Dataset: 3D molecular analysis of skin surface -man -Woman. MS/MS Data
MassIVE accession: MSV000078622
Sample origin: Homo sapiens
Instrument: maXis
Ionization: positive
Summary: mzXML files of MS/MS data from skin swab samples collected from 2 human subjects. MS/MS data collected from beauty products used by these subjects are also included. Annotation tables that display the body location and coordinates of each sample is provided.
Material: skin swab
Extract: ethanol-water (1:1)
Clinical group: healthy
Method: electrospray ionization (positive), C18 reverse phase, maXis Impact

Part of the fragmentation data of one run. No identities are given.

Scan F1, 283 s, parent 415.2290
m/z	intensité
96.991	17
133.098	16
159.117	18
189.109	20
196.054	17
196.090	17
221.156	20
227.088	18
274.128	17
274.171	17
326.189	24
332.173	29
338.082	17
346.096	16
380.243	19
395.235	28
413.264	31
415.231	100

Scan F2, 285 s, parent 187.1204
m/z	intensité
106.049	40
107.083	28
119.016	24
124.007	29
125.990	15
129.977	34
143.078	22
163.119	25
172.979	44
187.121	100

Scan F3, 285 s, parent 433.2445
m/z	intensité
99.987	22
117.076	23
141.100	22
171.105	21
172.116	28
227.127	68
228.128	21
241.079	22
245.142	39
250.187	32
251.123	21
257.091	21
259.157	32
297.132	25
331.205	26
415.235	100
431.243	25
433.250	71

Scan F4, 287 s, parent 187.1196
m/z	intensité
142.097	43
145.934	32
169.127	29
176.188	22
176.994	25
182.128	31
185.109	35
185.154	33
187.118	100

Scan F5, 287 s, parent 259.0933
m/z	intensité
97.109	98
101.891	96
136.883	100
209.048	74
219.103	70
227.097	39
238.072	96
240.153	100
241.138	54
241.196	89
242.828	91
245.063	76
256.217	39
257.247	72

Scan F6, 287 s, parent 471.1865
m/z	intensité
105.008	64
118.039	60
165.085	82
170.029	82
171.029	54
177.087	67
217.090	61
227.068	68
245.094	100
259.102	56
320.659	94
332.107	56
353.160	57
385.196	79
400.119	61
403.134	60
442.934	60
451.261	67

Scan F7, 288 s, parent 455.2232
m/z	intensité
179.052	6
207.090	7
227.121	7
229.026	7
257.135	7
275.127	7
282.100	9
283.057	8
284.157	8
301.073	9
309.180	10
364.238	7
376.696	9
397.110	8
407.273	7
408.221	7
411.206	8
455.224	100

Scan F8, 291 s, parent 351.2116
m/z	intensité
173.136	86
179.100	53
183.142	55
205.122	50
251.119	78
253.754	78
273.186	81
289.222	62
291.189	62
291.226	81
297.180	100
299.197	47
315.233	52
325.119	47
335.190	66
345.700	80
349.202	69
349.247	87

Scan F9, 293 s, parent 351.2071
m/z	intensité
78.105	33
178.204	41
209.043	37
229.952	43
235.179	29
239.087	43
261.079	28
285.023	34
311.147	32
322.090	40
322.193	30
331.096	30
331.154	35
331.223	29
341.664	32
343.701	33
349.197	100
349.284	29

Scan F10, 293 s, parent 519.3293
m/z	intensité
206.947	63
261.111	47
292.171	78
295.022	57
297.694	75
305.182	49
339.214	54
383.206	54
419.237	59
426.814	49
450.177	72
455.021	48
461.300	61
489.258	76
496.172	56
517.245	66
517.256	62
517.324	100

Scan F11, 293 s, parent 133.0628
m/z	intensité
113.964	100

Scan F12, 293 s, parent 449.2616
m/z	intensité
137.093	42
157.068	42
185.081	45
191.105	42
250.181	57
252.108	41
275.134	50
309.177	50
309.271	43
349.188	40
392.401	41
408.137	42
429.301	43
431.216	48
447.228	80
447.275	47
447.739	40
449.256	100
